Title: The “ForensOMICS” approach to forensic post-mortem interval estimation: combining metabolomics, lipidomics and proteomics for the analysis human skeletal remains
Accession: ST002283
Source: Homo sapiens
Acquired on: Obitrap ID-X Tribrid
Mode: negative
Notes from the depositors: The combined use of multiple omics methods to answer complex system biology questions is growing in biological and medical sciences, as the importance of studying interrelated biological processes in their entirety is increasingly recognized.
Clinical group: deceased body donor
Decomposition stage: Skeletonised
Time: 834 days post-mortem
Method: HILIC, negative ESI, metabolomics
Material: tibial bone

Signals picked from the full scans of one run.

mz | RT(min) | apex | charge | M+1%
584.400 | 2.90 | 1.5e5 | 1 | 29
511.173 | 2.90 | 1.4e5 | - | -
998.650 | 2.90 | 1.1e5 | 1 | 70
395.264 | 2.90 | 9.6e4 | - | -
642.434 | 2.90 | 8.6e4 | 1 | 40
852.568 | 2.90 | 7.6e4 | - | -
604.459 | 2.90 | 7.4e4 | - | -
472.329 | 2.90 | 7.3e4 | - | -
1104.969 | 2.90 | 6.5e4 | - | -
407.351 | 2.90 | 6.0e4 | - | -
447.298 | 2.90 | 5.9e4 | - | -
1023.575 | 2.90 | 5.9e4 | 1 | 86
795.536 | 2.90 | 5.4e4 | - | -
1051.676 | 2.90 | 5.4e4 | 1 | 86
766.509 | 2.90 | 4.6e4 | - | -
640.418 | 2.90 | 3.9e4 | - | -
376.106 | 2.90 | 3.9e4 | - | -
414.321 | 2.90 | 3.7e4 | - | -
411.268 | 2.91 | 8.5e4 | - | -
499.348 | 2.91 | 6.9e4 | - | -
569.381 | 2.91 | 5.6e4 | - | -
713.472 | 2.91 | 4.0e4 | - | -
571.063 | 2.91 | 3.9e4 | - | -
559.305 | 2.91 | 3.9e4 | - | -
592.464 | 2.91 | 3.7e4 | - | -
547.482 | 2.91 | 3.6e4 | - | -
811.539 | 2.92 | 9.9e4 | 1 | 41
366.278 | 2.92 | 7.8e4 | 1 | 40
438.287 | 2.92 | 7.3e4 | - | -
793.523 | 2.92 | 4.8e4 | - | -
766.547 | 2.92 | 3.7e4 | - | -
646.421 | 2.92 | 3.7e4 | - | -
360.266 | 2.93 | 1.7e5 | 1 | 30
385.305 | 2.93 | 1.1e5 | - | -
606.438 | 2.93 | 9.3e4 | - | -
590.279 | 2.93 | 9.2e4 | 1 | 29
379.177 | 2.93 | 7.7e4 | - | -
400.146 | 2.93 | 7.1e4 | - | -
582.429 | 2.93 | 4.9e4 | - | -
615.166 | 2.93 | 3.9e4 | - | -
